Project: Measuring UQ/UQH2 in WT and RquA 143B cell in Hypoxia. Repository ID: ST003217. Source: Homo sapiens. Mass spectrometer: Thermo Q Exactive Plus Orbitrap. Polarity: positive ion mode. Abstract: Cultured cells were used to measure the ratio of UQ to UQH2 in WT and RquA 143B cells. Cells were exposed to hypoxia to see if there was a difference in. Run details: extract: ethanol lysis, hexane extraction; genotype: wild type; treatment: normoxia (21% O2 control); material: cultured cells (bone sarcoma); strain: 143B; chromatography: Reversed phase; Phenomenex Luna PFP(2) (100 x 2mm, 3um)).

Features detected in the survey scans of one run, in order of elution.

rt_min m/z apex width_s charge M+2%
0.01 783.056 4.3e4 1 - -
0.02 631.622 5.4e4 1 - -
0.02 887.548 4.4e4 2 - -
0.03 807.597 9.2e4 2 - -
0.03 735.302 4.3e4 1 - -
0.03 717.552 1.7e5 2 - -
0.03 680.502 7.9e4 6 - -
0.04 850.548 7.8e4 5 - -
0.05 830.568 4.8e4 1 - -
0.05 788.031 8.8e4 3 - -
0.05 738.587 6.7e4 1 - -
0.05 773.063 4.7e4 3 - -
0.05 777.578 6.5e4 4 - -
0.06 717.555 1.4e5 2 - -
0.06 702.537 5.0e4 5 - -
0.06 848.570 4.3e4 1 - -
0.06 760.811 1.6e5 2 - -
0.06 738.575 5.5e4 3 - -
0.06 793.064 5.5e4 3 - -
0.08 777.580 7.2e4 3 - -
0.08 887.539 4.3e4 2 - -
0.08 783.048 5.1e4 1 - -
0.08 824.621 6.3e4 3 - -
0.09 788.037 9.3e4 1 - -
0.10 738.580 6.7e4 2 - -
0.10 828.561 4.7e4 5 - -
0.10 741.553 9.0e4 1 - -
0.11 717.557 1.3e5 2 - -
0.11 861.486 8.2e4 1 - -
0.11 886.525 5.7e4 8 - -
0.12 848.550 5.0e4 1 - -
0.12 717.548 1.3e5 1 - -
0.12 788.046 8.5e4 1 - -
0.12 860.633 7.1e4 2 - -
0.12 805.558 5.8e4 1 - -
0.13 793.061 5.1e4 0 - -
0.14 824.622 5.1e4 1 - -
0.14 680.488 1.7e5 5 1 -
0.14 632.634 7.9e4 1 - -
0.15 735.302 4.3e4 1 - -
0.15 765.540 4.4e4 1 - -
0.15 631.624 8.6e4 2 - -
0.15 793.067 6.3e4 3 - -
0.15 876.548 5.8e4 4 - -
0.15 901.515 4.5e4 1 - -
0.15 804.567 8.6e4 7 - -
0.15 759.060 6.0e4 7 - -
0.16 887.539 5.3e4 4 - -
0.16 614.619 1.8e5 2 1 -
0.16 702.538 5.2e4 5 - -
0.16 628.610 4.5e4 3 - -
0.16 610.594 1.2e5 2 1 -
0.17 847.524 4.9e4 3 - -
0.17 817.714 4.5e4 6 - -
0.17 829.561 4.3e4 1 - -
0.17 717.558 1.4e5 5 - -
0.17 845.535 7.8e4 12 - -
0.17 728.543 6.1e4 1 - -
0.17 770.051 4.6e4 4 - -
0.17 850.552 9.4e4 5 - -
0.17 783.056 5.3e4 4 - -
0.17 774.047 5.1e4 5 - -
0.17 741.560 1.1e5 5 - -
0.17 804.566 9.1e4 5 - -
0.17 794.059 4.5e4 1 - -
0.17 863.645 6.5e4 6 - -
0.18 735.302 5.1e4 2 - -
0.18 863.504 4.9e4 7 - -
0.18 816.703 1.7e5 20 - -
0.18 728.533 7.0e4 2 - -
0.18 887.545 6.1e4 1 - -
0.18 816.574 5.9e4 7 - -
0.18 753.547 1.1e5 21 - -
0.18 734.222 4.4e4 1 - -
0.18 876.553 5.9e4 2 - -
0.18 702.538 5.4e4 5 - -
0.19 738.572 7.0e4 10 - -
0.20 681.488 5.0e4 1 - -
0.22 863.652 5.8e4 3 - -
0.23 887.541 5.6e4 5 - -
0.23 611.599 5.8e4 1 - -
0.23 741.554 7.3e4 7 - -
0.23 886.523 7.1e4 9 - -
0.23 847.534 4.6e4 2 - -
0.24 604.530 4.4e4 4 - -
0.24 786.298 7.0e4 3 - -
0.24 828.561 5.7e4 9 - -
0.24 705.538 1.5e5 4 - -
0.24 761.820 8.8e4 5 - -
0.25 783.056 5.9e4 3 - -
0.25 796.067 4.3e4 1 - -
0.25 717.560 1.1e5 2 - -
0.25 755.546 9.7e4 8 - -
0.25 845.539 6.1e4 2 - -
0.25 824.621 6.0e4 5 - -
0.25 802.618 6.0e4 2 - -
0.25 776.048 4.3e4 2 - -
0.25 807.597 9.4e4 3 - -
0.25 720.854 4.3e4 2 - -
0.26 802.066 4.8e4 2 - -
0.26 735.302 4.7e4 2 - -
0.26 782.051 4.6e4 6 - -
0.27 807.588 7.7e4 2 - -
0.27 793.063 7.6e4 4 - -
0.27 789.051 6.6e4 16 - -
0.27 760.131 4.4e4 3 - -
0.27 786.487 1.2e5 1 - -
0.27 728.537 6.6e4 7 1 -
0.28 717.555 1.2e5 3 - -
0.28 846.515 7.4e4 1 - -
0.28 902.535 4.7e4 2 - -
0.28 845.533 6.6e4 3 - -
0.28 816.573 4.8e4 4 - -
0.28 886.506 8.6e4 1 - -
0.28 807.598 8.5e4 1 - -
0.29 863.651 5.6e4 1 - -
0.29 850.548 5.3e4 2 - -
0.29 887.537 5.6e4 2 - -
0.29 720.854 4.4e4 1 - -
0.30 760.811 1.7e5 2 - -
0.30 817.713 4.4e4 9 - -
0.30 848.530 6.5e4 1 - -
0.30 802.619 7.8e4 4 - -
0.30 864.514 4.3e4 1 - -
0.30 804.564 7.9e4 4 - -
0.30 846.526 7.8e4 12 - -
0.31 705.581 1.6e5 3 - -
0.32 807.596 7.6e4 1 - -
0.32 833.592 5.3e4 4 - -
0.32 824.624 5.2e4 1 - -
0.32 615.623 5.8e4 1 - -
0.32 754.039 4.4e4 1 - -
0.32 901.515 4.5e4 8 - -
0.33 830.568 6.6e4 2 - -
0.33 776.050 5.5e4 1 - -
0.33 705.537 1.6e5 2 - -
0.33 804.572 7.1e4 1 - -
0.33 604.534 5.0e4 6 - -
0.33 760.957 9.4e4 2 - -
0.33 845.535 7.7e4 2 - -
0.33 824.620 5.0e4 2 - -
0.34 862.510 7.9e4 12 - -
0.34 717.560 1.1e5 3 - -
0.34 807.608 8.3e4 1 - -
0.34 804.562 6.2e4 1 - -
0.34 741.563 7.2e4 1 - -
0.34 863.507 5.5e4 9 - -
0.34 848.544 5.2e4 1 - -
0.34 795.060 4.6e4 4 - -
0.35 876.544 5.3e4 3 - -
0.35 804.570 7.7e4 1 - -
0.35 864.508 5.5e4 3 - -
0.35 863.640 5.2e4 1 - -
0.35 785.076 4.5e4 1 - -
0.35 776.039 4.5e4 0 - -
0.35 738.560 5.9e4 3 - -
0.36 632.633 2.0e5 1 - -
0.36 628.609 1.0e5 0 - -
0.36 611.600 4.3e4 1 - -
0.37 647.458 1.9e5 1 1 -
0.37 765.545 5.2e4 1 - -
0.37 632.636 2.0e5 0 - -
0.37 604.523 1.5e5 0 - -
0.37 717.565 9.5e4 1 - -
0.37 787.058 5.5e4 4 - -
0.37 681.490 4.4e4 2 - -
0.37 862.514 1.1e5 2 - -
0.37 782.051 7.2e4 3 - -
0.37 874.517 5.9e4 3 - -
0.37 738.558 5.8e4 1 - -
0.38 805.559 7.4e4 14 2 -
0.38 790.051 5.8e4 2 - -
0.38 801.050 1.1e5 5 - -
0.38 768.044 1.0e5 3 1 -
0.38 807.586 9.3e4 2 - -
0.38 717.556 9.1e4 2 - -
0.38 848.543 8.2e4 1 - -
0.38 863.664 4.7e4 1 - -
0.38 611.595 4.7e4 1 - -
0.38 887.540 6.8e4 5 - -
0.38 859.522 5.5e4 2 - -
0.38 667.086 4.7e4 2 - -
0.38 828.557 4.6e4 1 - -
0.39 802.061 6.4e4 6 - -
0.39 735.301 5.9e4 2 - -
0.39 888.518 5.5e4 4 - -
0.39 760.131 5.1e4 7 - -
0.39 834.484 7.9e4 1 - -
0.39 741.554 7.4e4 4 - -
0.39 652.413 6.7e4 1 - -
0.39 870.543 6.5e4 3 - -
0.39 852.506 6.4e4 1 - -
0.39 775.035 1.3e5 5 1 -
0.39 804.561 8.3e4 2 - -
0.39 644.904 7.2e4 1 - -
0.39 755.547 8.8e4 2 - -
0.39 768.041 8.1e4 4 - -
0.39 848.525 6.2e4 1 - -
0.39 760.956 1.0e5 1 - -
0.39 863.495 9.4e4 1 - -
0.40 876.548 6.2e4 4 - -
0.40 738.566 8.1e4 3 - -
0.40 846.517 1.2e5 5 - -
0.40 864.515 6.5e4 4 1 -
0.40 759.063 5.3e4 3 - -
0.40 877.544 4.9e4 2 - -
0.41 886.514 1.3e5 6 - -
0.41 755.554 8.5e4 2 - -
0.41 760.053 7.7e4 5 - -
0.41 814.077 6.4e4 1 - -
0.41 787.057 5.6e4 2 - -
0.41 800.059 4.3e4 1 - -
0.41 850.494 1.1e5 1 - -
0.41 862.636 9.5e4 4 - -
0.41 863.516 7.0e4 2 - -
0.41 928.502 5.7e4 8 - -
0.41 762.039 5.0e4 5 - -
0.41 803.537 4.6e4 1 - -
0.41 824.639 4.3e4 1 - -
0.41 831.556 4.3e4 1 - -
0.41 761.819 9.6e4 2 - -
0.41 701.527 8.4e4 18 - -
0.41 774.046 6.0e4 4 - -
0.41 849.521 5.4e4 1 - -
0.41 858.513 4.5e4 2 - -
0.41 852.494 6.0e4 2 - -
0.41 804.562 5.8e4 4 - -
0.41 795.060 5.3e4 4 - -
0.41 781.049 1.2e5 4 - -
0.41 851.504 5.1e4 1 - -
0.42 781.568 1.9e5 9 - -
0.42 753.548 1.1e5 6 - -
0.42 791.561 8.8e4 3 - -
0.42 794.057 6.4e4 7 - -
0.42 799.546 5.5e4 2 - -
0.42 874.520 4.8e4 1 - -
0.42 859.512 4.6e4 1 - -
0.42 828.558 4.6e4 1 - -
0.42 902.534 4.5e4 3 - -
0.42 863.497 9.0e4 1 - -
0.42 807.594 8.3e4 2 - -
0.42 887.540 7.8e4 2 - -
0.42 847.528 7.7e4 8 - -
0.42 773.064 7.6e4 9 - -
0.42 873.519 4.4e4 4 - -
0.42 789.046 1.1e5 4 - -
0.42 807.606 8.5e4 2 - -
0.43 796.067 5.0e4 1 - -
0.43 786.368 8.4e4 1 - -
0.44 611.593 6.3e4 2 - -
0.44 647.457 1.6e5 1 - -
0.44 680.490 1.1e5 2 1 -
0.44 939.526 9.7e4 2 - -
0.44 786.298 8.4e4 3 - -
0.45 789.048 4.9e4 2 - -
0.45 824.637 7.7e4 1 - -
0.45 761.215 7.2e4 6 - -
0.45 650.397 4.9e4 3 - -
0.45 940.528 5.2e4 2 1 -
0.45 628.381 4.6e4 3 - -
0.46 788.046 9.0e4 1 - -
0.46 720.854 6.6e4 2 - -
0.46 705.534 2.0e5 11 - -
0.46 615.624 8.0e4 2 - -
0.46 864.659 5.0e4 2 - -
0.46 761.360 1.9e5 11 - -
0.46 701.526 1.1e5 6 1 -
0.46 740.545 7.8e4 1 - -
0.47 802.619 8.2e4 5 - -
0.47 824.620 8.1e4 5 - -
0.47 799.675 1.9e5 2 - -
0.47 862.647 1.5e5 4 1 -
0.47 760.956 1.3e5 7 - -
0.47 911.610 7.4e4 1 - -
0.47 726.544 1.9e5 12 - -
0.47 839.639 1.9e5 7 - -
0.47 761.819 1.3e5 7 - -
0.47 702.538 6.7e4 7 - -
0.47 777.565 1.6e5 11 - -
0.47 626.082 9.9e4 1 - -
0.47 859.580 9.5e4 3 - -
0.47 860.611 9.0e4 1 - -
0.47 632.634 8.1e4 2 - -
0.47 720.325 5.7e4 1 - -
0.47 833.587 5.3e4 5 - -
0.47 608.579 5.3e4 1 - -
0.47 684.204 5.2e4 1 - -
0.47 773.069 4.8e4 1 - -
0.47 662.208 1.9e5 1 - -
0.47 723.603 1.8e5 11 - -
0.47 907.592 9.5e4 1 - -
0.47 963.639 8.7e4 1 - -
0.47 989.663 7.9e4 1 - -
0.47 883.185 7.8e4 1 - -
0.47 793.416 6.5e4 1 - -
0.47 687.073 5.6e4 1 - -
0.47 655.140 5.3e4 1 - -
0.47 890.253 1.6e5 1 - -
0.47 976.685 1.2e5 1 - -
0.47 758.178 1.1e5 1 - -
0.47 819.163 1.0e5 1 - -
0.47 696.438 8.1e4 1 - -
0.47 610.084 7.3e4 1 - -
0.47 787.217 6.9e4 1 - -
0.47 905.161 5.6e4 0 - -
0.47 935.619 5.0e4 1 - -
0.47 640.223 4.9e4 0 - -
0.47 698.145 4.5e4 1 - -
0.48 664.860 8.7e4 1 - -
0.48 794.298 7.5e4 1 - -
0.48 678.157 9.6e4 1 - -
0.48 949.661 8.2e4 1 - -
0.48 628.613 5.7e4 2 - -
0.48 604.615 5.2e4 5 - -
0.48 799.655 1.8e5 4 - -
0.48 652.412 1.4e5 1 1 -
0.48 817.710 6.4e4 6 - -
0.48 888.615 5.5e4 1 - -
0.48 636.496 5.4e4 5 - -
0.48 680.154 4.7e4 1 3 -
0.48 981.697 8.4e4 1 - -
0.48 933.600 7.3e4 2 - -
0.48 907.583 1.2e5 3 1 -
0.48 976.671 7.5e4 0 - -
0.49 786.367 7.8e4 1 - -
0.49 620.104 5.0e4 1 - -
0.49 917.640 1.7e5 3 1 -
0.49 975.653 1.3e5 1 - -
0.49 969.670 1.2e5 3 - -
0.49 929.685 1.0e5 1 - -
0.49 945.673 9.8e4 1 - -
0.49 786.297 9.2e4 1 - -
0.49 903.655 6.2e4 2 - -
0.49 930.661 6.1e4 2 - -
0.49 741.557 7.2e4 2 - -
0.49 987.683 5.1e4 1 - -
0.50 970.672 7.0e4 3 - -
0.50 909.582 5.5e4 2 - -
0.50 604.528 4.4e4 2 - -
0.50 887.575 6.8e4 2 - -
0.50 945.651 6.8e4 1 - -
0.50 728.538 6.7e4 2 - -
0.50 880.588 5.7e4 1 - -
0.50 859.575 5.3e4 1 - -
0.50 816.574 5.0e4 6 - -
0.50 804.572 4.6e4 2 - -
0.51 781.563 1.6e5 1 - -
0.51 680.501 5.4e4 4 - -
0.51 738.549 9.8e4 10 - -
0.51 775.041 6.6e4 1 - -
0.51 714.539 8.9e4 3 1 -
0.51 728.526 7.7e4 2 - -
0.51 604.534 6.2e4 2 - -
0.51 830.568 5.9e4 3 - -
0.51 801.053 5.9e4 3 - -
0.51 760.058 5.5e4 2 - -
0.51 786.298 9.4e4 2 - -
0.51 755.550 8.5e4 8 - -
0.51 740.556 1.9e5 3 1 -
0.51 863.494 7.8e4 1 - -
0.51 788.047 7.5e4 4 - -
0.51 786.899 7.2e4 1 - -
0.51 781.051 6.6e4 2 - -
0.51 824.625 6.2e4 1 - -
0.51 768.042 5.6e4 3 - -
0.52 860.488 1.4e5 2 - -
0.52 627.534 1.2e5 12 1 -
0.52 734.353 9.1e4 4 - -
0.52 789.048 8.6e4 2 - -
0.52 861.515 8.0e4 1 - -
0.52 802.066 5.0e4 2 - -
0.52 887.554 7.0e4 2 - -
0.52 846.522 5.8e4 1 - -
0.52 739.545 5.5e4 4 - -
0.52 783.053 4.5e4 1 - -
0.52 863.512 6.6e4 1 - -
0.52 775.032 4.6e4 1 - -
0.52 772.075 6.1e4 4 - -
0.52 793.060 4.5e4 2 - -
0.52 804.569 4.3e4 1 - -
0.53 603.535 1.6e5 12 - -
0.53 720.854 5.1e4 3 - -
0.53 773.066 4.9e4 3 - -
0.54 824.626 7.5e4 1 - -
0.54 860.619 4.6e4 0 - -
0.54 807.597 5.7e4 3 - -
0.54 920.582 5.5e4 1 - -
0.54 861.656 5.2e4 1 - -
0.54 934.557 1.0e5 6 - -
0.54 986.592 5.7e4 4 - -
0.54 988.592 5.3e4 3 - -
0.54 907.568 4.7e4 2 - -
0.54 613.614 1.7e5 1 - -
0.54 610.594 1.1e5 2 1 -
0.54 946.590 7.3e4 6 1 -
0.54 951.592 5.2e4 5 - -
0.54 615.622 4.5e4 2 - -
0.54 845.592 4.3e4 2 - -
0.55 899.655 8.6e4 1 - -
0.55 928.632 5.8e4 2 - -
